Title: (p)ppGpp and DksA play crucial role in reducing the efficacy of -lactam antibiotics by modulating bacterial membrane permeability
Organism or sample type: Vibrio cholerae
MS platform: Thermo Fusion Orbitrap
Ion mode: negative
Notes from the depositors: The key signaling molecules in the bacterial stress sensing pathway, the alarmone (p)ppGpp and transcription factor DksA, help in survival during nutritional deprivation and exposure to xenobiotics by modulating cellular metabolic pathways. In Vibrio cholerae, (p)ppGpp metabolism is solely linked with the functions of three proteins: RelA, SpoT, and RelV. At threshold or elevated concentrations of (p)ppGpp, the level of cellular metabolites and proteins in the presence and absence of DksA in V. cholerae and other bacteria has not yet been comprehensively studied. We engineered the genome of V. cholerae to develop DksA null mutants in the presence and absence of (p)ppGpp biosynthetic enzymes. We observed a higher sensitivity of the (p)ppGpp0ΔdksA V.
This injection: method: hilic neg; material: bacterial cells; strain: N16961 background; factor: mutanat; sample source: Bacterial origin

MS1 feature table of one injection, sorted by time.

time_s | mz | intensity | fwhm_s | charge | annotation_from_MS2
429 | 134.9433 | 5.5e4 | 50 | - |
429 | 114.9801 | 5.3e4 | 14 | - |
429 | 492.8727 | 5.2e4 | 7 | - |
432 | 294.9605 | 1.0e5 | 7 | - |
432 | 336.9712 | 9.0e4 | 7 | - |
432 | 376.9063 | 6.7e4 | 5 | - |
432 | 392.9376 | 6.2e4 | 5 | - |
434 | 238.9940 | 1.7e5 | 7 | - |
434 | 278.9866 | 1.4e5 | 7 | - |
434 | 262.9553 | 1.0e5 | 5 | - |
434 | 344.9583 | 6.6e4 | 5 | - |
438 | 166.9836 | 1.0e5 | 7 | - |
438 | 119.0168 | 6.8e4 | 9 | - |
438 | 179.0381 | 6.0e4 | 9 | - |
439 | 248.9970 | 2.1e5 | 16 | - |
439 | 328.9844 | 2.0e5 | 18 | 1 |
439 | 450.9801 | 6.9e4 | 18 | - |
441 | 116.9723 | 3.6e5 | 25 | - |
441 | 140.9957 | 1.9e5 | 12 | - |
441 | 141.4635 | 1.4e5 | 14 | - |
441 | 140.5723 | 1.3e5 | 12 | - |
441 | 140.9993 | 9.3e4 | 12 | - |
443 | 410.9875 | 8.2e5 | 14 | 1 |
443 | 331.0001 | 3.1e5 | 14 | 1 |
443 | 560.9781 | 2.3e5 | 14 | 1 |
443 | 112.9855 | 2.1e5 | 14 | - |
443 | 413.0032 | 2.0e5 | 14 | 1 |
443 | 276.9919 | 1.9e5 | 12 | 1 |
443 | 362.9819 | 1.8e5 | 14 | 1 |
443 | 668.9776 | 1.7e5 | 9 | - |
443 | 696.9893 | 1.7e5 | 12 | - |
443 | 495.0063 | 1.5e5 | 14 | 1 |
443 | 762.9613 | 1.5e5 | 12 | 1 |
443 | 280.9788 | 1.4e5 | 14 | - |
443 | 627.9760 | 1.4e5 | 9 | 1 |
443 | 614.9862 | 1.4e5 | 14 | - |
443 | 118.9694 | 1.3e5 | 21 | - |
443 | 440.9981 | 1.2e5 | 11 | - |
443 | 586.9743 | 1.1e5 | 12 | 1 |
443 | 709.9793 | 1.1e5 | 11 | - |
443 | 141.4625 | 8.4e4 | 12 | - |
443 | 860.9957 | 8.3e4 | 11 | - |
443 | 594.9902 | 7.5e4 | 12 | - |
443 | 832.9842 | 7.5e4 | 9 | - |
443 | 873.9859 | 7.3e4 | 7 | - |
443 | 545.9730 | 6.8e4 | 11 | - |
443 | 698.5002 | 6.8e4 | 7 | - |
443 | 620.9677 | 6.8e4 | 12 | - |
443 | 657.4988 | 6.4e4 | 7 | - |
443 | 702.9710 | 6.3e4 | 11 | - |
443 | 661.9700 | 6.2e4 | 11 | 2 |
443 | 743.9732 | 6.1e4 | 7 | - |
443 | 784.9748 | 6.0e4 | 9 | - |
443 | 647.9721 | 5.5e4 | 11 | - |
443 | 714.9540 | 5.5e4 | 11 | - |
443 | 687.0072 | 5.4e4 | 11 | - |
445 | 141.0168 | 8.9e7 | 14 | 1 |
445 | 305.0233 | 2.4e7 | 12 | 1 |
445 | 387.0263 | 1.8e7 | 11 | 1 |
445 | 223.0201 | 1.4e7 | 14 | 1 |
445 | 469.0293 | 1.0e7 | 9 | 1 |
445 | 127.0011 | 7.7e6 | 16 | 1 |
445 | 551.0325 | 6.5e6 | 9 | 1 |
445 | 633.0355 | 3.6e6 | 9 | 1 |
445 | 291.0076 | 3.4e6 | 12 | 1 |
445 | 373.0106 | 3.0e6 | 11 | 1 |
445 | 345.0157 | 2.2e6 | 14 | 1 |
445 | 715.0387 | 1.9e6 | 9 | 1 |
445 | 263.0127 | 1.9e6 | 14 | 1 |
445 | 455.0137 | 1.8e6 | 11 | 1 |
445 | 209.0044 | 1.4e6 | 14 | 1 |
445 | 537.0168 | 1.3e6 | 9 | 1 |
445 | 574.9937 | 1.2e6 | 12 | 1 |
445 | 427.0187 | 1.2e6 | 12 | 1 |
445 | 656.9969 | 1.1e6 | 11 | 1 |
445 | 492.9906 | 9.3e5 | 14 | 1 |
445 | 509.0218 | 8.4e5 | 12 | 1 |
445 | 739.0001 | 8.1e5 | 9 | 1 |
445 | 619.0200 | 6.9e5 | 9 | 1 |
445 | 797.0420 | 6.3e5 | 9 | 1 |
445 | 821.0034 | 5.7e5 | 9 | 1 |
445 | 701.0233 | 5.0e5 | 9 | 1 |
445 | 903.0065 | 4.4e5 | 9 | 1 |
445 | 879.0453 | 3.2e5 | 9 | - |
445 | 591.0250 | 2.5e5 | 12 | 1 |
445 | 985.0104 | 2.2e5 | 9 | - |
445 | 124.0015 | 2.1e5 | 14 | - |
445 | 642.9813 | 2.1e5 | 12 | 1 |
445 | 697.9985 | 2.0e5 | 9 | - |
445 | 358.9951 | 1.9e5 | 14 | - |
445 | 724.9846 | 1.8e5 | 11 | 1 |
445 | 478.9750 | 1.7e5 | 14 | 1 |
445 | 783.0264 | 1.7e5 | 9 | 1 |
445 | 844.9646 | 1.6e5 | 11 | 1 |
445 | 926.9681 | 1.6e5 | 9 | 1 |
445 | 615.9956 | 1.5e5 | 9 | 2 |
445 | 396.9719 | 1.4e5 | 14 | - |
445 | 778.9926 | 1.3e5 | 12 | - |
445 | 780.0009 | 1.2e5 | 9 | - |
445 | 680.9583 | 1.2e5 | 14 | - |
445 | 444.9850 | 1.2e5 | 14 | - |
445 | 750.9810 | 1.1e5 | 9 | 2 |
445 | 806.9878 | 1.1e5 | 11 | 1 |
445 | 791.9826 | 1.1e5 | 9 | - |
445 | 523.0013 | 1.1e5 | 11 | 1 |
445 | 888.9910 | 1.1e5 | 9 | 1 |
445 | 532.9831 | 1.0e5 | 14 | - |
445 | 690.9916 | 9.7e4 | 9 | - |
445 | 526.9879 | 9.3e4 | 11 | - |
445 | 608.9899 | 9.0e4 | 11 | 1 |
445 | 862.0035 | 8.9e4 | 7 | - |
445 | 865.0298 | 8.5e4 | 9 | - |
445 | 739.5020 | 7.9e4 | 7 | - |
445 | 533.9923 | 7.6e4 | 9 | - |
445 | 649.9891 | 7.4e4 | 9 | - |
445 | 731.9928 | 7.4e4 | 9 | - |
445 | 772.9943 | 7.2e4 | 7 | - |
445 | 605.0044 | 7.0e4 | 11 | - |
445 | 914.9878 | 6.5e4 | 5 | - |
445 | 127.9964 | 6.4e4 | 14 | - |
445 | 553.9881 | 6.3e4 | 11 | 2 |
445 | 140.5739 | 6.2e4 | 11 | 3 |
445 | 727.0192 | 6.1e4 | 5 | - |
445 | 803.9633 | 5.9e4 | 11 | - |
445 | 970.9948 | 5.8e4 | 9 | - |
445 | 721.9598 | 5.4e4 | 12 | - |
445 | 635.9918 | 5.4e4 | 11 | - |
445 | 768.0212 | 5.3e4 | 7 | - |
445 | 669.4794 | 5.3e4 | 9 | - |
446 | 99.0062 | 5.7e5 | 21 | 1 |
446 | 403.0002 | 5.3e5 | 9 | 1 |
446 | 485.0033 | 5.1e5 | 9 | 1 |
446 | 320.9972 | 4.7e5 | 11 | 1 |
446 | 181.0094 | 4.5e5 | 18 | 1 |
446 | 567.0064 | 4.2e5 | 9 | 1 |
446 | 649.0096 | 3.2e5 | 9 | 1 |
446 | 731.0129 | 1.8e5 | 7 | - |
446 | 672.9711 | 1.4e5 | 9 | - |
446 | 590.9679 | 1.2e5 | 9 | - |
446 | 141.0358 | 1.2e5 | 14 | - |
446 | 141.0383 | 1.1e5 | 12 | - |
446 | 754.9741 | 1.1e5 | 7 | - |
446 | 141.0343 | 1.0e5 | 16 | - |
446 | 141.0007 | 9.8e4 | 16 | - |
446 | 470.9876 | 9.3e4 | 9 | - |
446 | 388.9845 | 9.0e4 | 7 | - |
446 | 552.9909 | 8.2e4 | 11 | - |
446 | 813.0164 | 7.4e4 | 7 | - |
446 | 634.9940 | 7.1e4 | 11 | - |
446 | 836.9774 | 6.8e4 | 7 | - |
446 | 918.9805 | 6.8e4 | 5 | - |
448 | 246.9813 | 2.2e5 | 19 | - |
448 | 360.9898 | 1.7e5 | 9 | - |
448 | 508.9646 | 1.1e5 | 18 | - |
448 | 442.9929 | 1.1e5 | 11 | - |
448 | 306.9816 | 7.6e4 | 7 | - |
448 | 426.9616 | 5.6e4 | 12 | - |
450 | 278.9866 | 1.1e5 | 9 | - |
453 | 262.9553 | 7.5e4 | 14 | - |
459 | 125.0430 | 8.1e4 | 9 | - |
468 | 157.9941 | 5.9e4 | 149 | - |
469 | 143.1076 | 3.8e5 | 589 | - | C8H15O2-
469 | 134.0471 | 5.6e4 | 184 | - | C5H4N5-
473 | 156.9907 | 1.3e6 | 589 | - |
473 | 96.9696 | 2.0e5 | 586 | - | H2O4P-
473 | 142.9751 | 1.3e5 | 587 | - |
473 | 158.9888 | 1.0e5 | 589 | - |
478 | 98.9667 | 5.7e4 | 7 | - |
494 | 98.9667 | 5.6e4 | 39 | - |
512 | 145.0981 | 3.9e5 | 12 | 1 |
517 | 173.1043 | 1.0e5 | 14 | 1 |
531 | 122.0246 | 5.6e4 | 103 | - |
551 | 98.9667 | 5.3e4 | 28 | - |
567 | 122.0246 | 5.3e4 | 57 | - |
581 | 132.9463 | 1.3e5 | 577 | - |
600 | 116.9723 | 6.2e4 | 53 | - |
604 | 108.9018 | 5.4e4 | 186 | - |
639 | 98.9667 | 5.3e4 | 27 | - |
659 | 116.9723 | 5.8e4 | 184 | - |
661 | 157.9941 | 5.4e4 | 124 | - |
675 | 98.9667 | 5.3e4 | 18 | - |
705 | 108.9018 | 5.7e4 | 60 | - |
710 | 122.0246 | 5.7e4 | 125 | - |
756 | 98.9667 | 5.4e4 | 35 | - |
761 | 108.9018 | 5.7e4 | 9 | - |
772 | 108.9018 | 5.4e4 | 18 | - |
788 | 294.9032 | 5.3e4 | 750 | - |
795 | 122.0246 | 5.5e4 | 23 | - |
799 | 121.0293 | 6.1e4 | 48 | - |
813 | 122.0246 | 5.6e4 | 21 | - |
830 | 122.0246 | 5.5e4 | 19 | - |
836 | 116.9723 | 5.4e4 | 37 | - |
850 | 108.9018 | 5.5e4 | 42 | - |
864 | 98.9667 | 5.4e4 | 14 | - |
878 | 111.0198 | 7.9e4 | 594 | - |
882 | 98.9667 | 5.4e4 | 11 | - |
887 | 122.0246 | 6.3e4 | 42 | - |
887 | 116.9723 | 5.5e4 | 65 | - |
892 | 122.0246 | 6.1e4 | 26 | - |
896 | 121.0293 | 5.9e4 | 27 | - |
911 | 121.0293 | 6.3e4 | 12 | - |
918 | 122.0246 | 5.9e4 | 14 | - |
936 | 121.0293 | 6.2e4 | 66 | - |
953 | 157.9941 | 5.6e4 | 251 | - |
974 | 122.0246 | 5.8e4 | 49 | - |
981 | 217.0031 | 1.3e5 | 649 | - |
993 | 122.0246 | 6.0e4 | 31 | - |
995 | 89.0242 | 6.6e4 | 30 | - |
995 | 157.9941 | 5.3e4 | 65 | - |
997 | 108.9018 | 5.4e4 | 47 | - |
1018 | 116.9723 | 5.6e4 | 98 | - |
1025 | 166.9836 | 1.2e5 | 566 | - |
1028 | 89.0242 | 6.4e4 | 26 | - |
1034 | 108.9018 | 5.6e4 | 47 | - |
1042 | 122.0246 | 6.0e4 | 35 | - |
1050 | 122.0246 | 5.5e4 | 26 | - |
1053 | 75.0086 | 5.3e4 | 137 | - |
1104 | 122.0246 | 5.7e4 | 44 | - |
1123 | 96.9696 | 1.5e5 | 295 | - |
1132 | 122.0246 | 5.9e4 | 23 | - |
1138 | 111.0198 | 7.6e4 | 173 | - |
1139 | 101.0242 | 5.5e4 | 21 | - |
1141 | 89.0242 | 6.9e4 | 132 | - |
1141 | 122.0246 | 6.0e4 | 67 | - |
1145 | 98.9667 | 5.6e4 | 21 | - |
1164 | 297.1531 | 3.1e5 | 9 | 1 | C16H25O3S-
1164 | 265.1481 | 7.0e4 | 9 | 1 |
1166 | 311.1688 | 1.0e6 | 9 | 1 | C17H27O3S-
1168 | 325.1845 | 9.0e5 | 9 | 1 |
1168 | 279.2331 | 1.2e5 | 9 | 1 |
1169 | 255.2331 | 1.1e6 | 12 | 1 | C16H31O2-
1169 | 281.2488 | 2.2e5 | 9 | 1 |
1169 | 339.2001 | 1.9e5 | 9 | 1 |
1169 | 269.2488 | 5.4e4 | 11 | - |
1171 | 283.2644 | 9.9e5 | 12 | 1 |
1171 | 166.9836 | 1.5e5 | 171 | - |
1175 | 155.0016 | 1.4e5 | 844 | - |
1175 | 227.0049 | 1.1e5 | 704 | - |
1207 | 134.8945 | 5.4e4 | 37 | - |
1217 | 158.9700 | 5.8e4 | 90 | - |
1217 | 134.8945 | 5.7e4 | 48 | - |
1233 | 114.9801 | 5.5e4 | 89 | - |
1258 | 115.0763 | 7.5e4 | 89 | - |
1281 | 135.9208 | 5.6e4 | 18 | - |
1297 | 135.9208 | 6.4e4 | 32 | - |
1313 | 101.0606 | 6.6e4 | 113 | - |
1327 | 135.9208 | 6.5e4 | 27 | - |
1338 | 197.8079 | 7.9e4 | 73 | - |
1340 | 195.8108 | 5.7e4 | 67 | - |
1357 | 135.9208 | 6.3e4 | 14 | - |
1368 | 94.9249 | 6.1e4 | 110 | - |
